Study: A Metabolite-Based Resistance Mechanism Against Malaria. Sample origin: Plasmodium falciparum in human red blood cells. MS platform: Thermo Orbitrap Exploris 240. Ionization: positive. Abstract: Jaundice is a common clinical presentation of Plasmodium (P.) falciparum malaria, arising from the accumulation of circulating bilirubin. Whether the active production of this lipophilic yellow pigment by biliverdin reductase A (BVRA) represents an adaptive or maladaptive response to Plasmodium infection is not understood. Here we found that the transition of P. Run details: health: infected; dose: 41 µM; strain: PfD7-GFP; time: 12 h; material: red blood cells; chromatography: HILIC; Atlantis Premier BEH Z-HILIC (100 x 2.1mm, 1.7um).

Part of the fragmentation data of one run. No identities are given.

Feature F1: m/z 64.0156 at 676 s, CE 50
40.9488:83 41.5718:86 42.0676:75 44.5941:87 44.8815:100 45.2664:93 46.8529:89 47.0626:86 47.9210:83 48.0657:69 49.7312:92 50.2893:88 51.2607:92 52.4456:83 53.6119:92 54.2995:86 55.6554:82 56.8955:97 58.5667:88 58.7633:85 59.7047:85 64.0196:96

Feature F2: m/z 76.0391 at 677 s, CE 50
42.2190:77 44.4887:83 76.0398:100

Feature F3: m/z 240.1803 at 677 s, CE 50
54.9591:89 64.0920:77 66.9649:82 67.8904:81 69.9145:90 71.9509:86 73.0422:89 73.9045:79 75.9502:77 82.8979:98 106.0389:75 106.9876:79 114.0083:89 114.8822:86 118.8687:85 121.9727:95 130.1111:97 151.0465:76 159.8876:75 211.1082:94 214.2377:100 222.1134:80

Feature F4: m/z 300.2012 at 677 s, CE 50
92.8907:90 132.7663:100 177.6304:95 184.3208:77 265.3080:69

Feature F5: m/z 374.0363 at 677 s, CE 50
85.9553:62 94.8745:64 291.0232:71 347.0993:72 365.7873:69 374.0365:100

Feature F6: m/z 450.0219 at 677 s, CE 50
82.1926:78 84.7001:82 175.7115:100

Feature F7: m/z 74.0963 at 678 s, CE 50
46.0651:11 74.0964:100

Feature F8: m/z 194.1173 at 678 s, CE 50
58.0653:27 107.0489:16 135.0438:100 194.1177:63

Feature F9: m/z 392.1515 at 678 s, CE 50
67.7157:97 223.8629:100 302.7020:81

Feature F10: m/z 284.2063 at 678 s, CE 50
50.4043:88 58.2702:88 69.5912:100 91.2887:89 166.0343:87 245.4193:98

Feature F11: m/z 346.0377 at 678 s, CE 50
55.1493:42 73.5973:44 92.1842:45 144.2553:50 217.6367:42 243.2298:45 346.0392:100

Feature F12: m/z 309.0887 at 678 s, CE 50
58.9950:17 59.0494:4 59.9982:4 76.0215:100 77.0206:5 77.0251:16 84.0444:36 85.0477:20 86.9902:3 116.0164:14 117.0194:8 130.0504:6 142.0326:5 143.0355:7 144.0111:5 145.0151:5 162.0225:16 163.0252:13 179.0483:7 180.0510:10 234.0622:6

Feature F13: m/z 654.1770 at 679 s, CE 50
79.0691:19 196.9760:22 347.0923:100 517.4102:21

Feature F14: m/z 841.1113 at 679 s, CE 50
404.8188:83 444.9930:82 569.3138:86 696.6597:100

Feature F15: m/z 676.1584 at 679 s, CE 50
112.2697:19 135.9713:22 156.6149:19 195.0110:22 254.6277:23 369.0746:100

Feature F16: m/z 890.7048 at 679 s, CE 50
1386.2698:85 1705.8342:94 2939.1772:100

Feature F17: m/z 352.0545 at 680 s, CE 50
81.0195:38 91.0221:45 91.0291:41 205.9871:39 223.0124:87 301.0419:43 335.0315:46 352.0556:100

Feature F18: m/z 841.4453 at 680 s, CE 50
110.0714:100 168.8964:25 169.8450:23 211.7743:22 340.9775:28 393.6699:24

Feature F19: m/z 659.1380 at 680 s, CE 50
140.1336:20 152.8780:24 223.0139:40 270.9928:23 352.0541:100 412.3473:25 461.1976:24

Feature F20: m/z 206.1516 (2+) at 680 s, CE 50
58.0651:40 62.2690:18 84.0807:38 87.6898:14 100.1094:16 165.1722:16 181.0596:18 206.1516:100 211.1462:15 301.4529:17 349.8524:17

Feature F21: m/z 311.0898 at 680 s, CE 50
51.7552:37 59.2469:44 71.5498:45 78.0174:100 79.0205:56 84.0441:46

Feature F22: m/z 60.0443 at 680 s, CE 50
42.0338:2 43.0178:34 46.6843:1 48.9213:1 52.2631:1 60.0444:100

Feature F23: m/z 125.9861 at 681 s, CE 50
104.2903:53 108.0446:100

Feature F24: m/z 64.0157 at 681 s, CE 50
46.5311:100

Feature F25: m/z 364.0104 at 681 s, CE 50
50.2758:48 59.4859:41 114.4170:44 260.9848:100

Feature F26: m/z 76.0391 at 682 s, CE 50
76.0394:100

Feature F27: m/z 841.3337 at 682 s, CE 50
95.4574:19 110.0714:100 129.1021:24 144.6431:19

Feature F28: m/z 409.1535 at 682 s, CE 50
75.6306:74 79.3452:74 84.1806:73 94.7502:78 95.3412:76 167.3419:77 199.8471:69 306.0895:100 340.8553:69 406.5520:88

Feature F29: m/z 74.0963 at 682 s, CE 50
46.0651:10 74.0964:100

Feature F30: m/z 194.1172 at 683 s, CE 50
58.0651:32 94.9019:9 107.0496:17 135.0437:100 194.1168:48
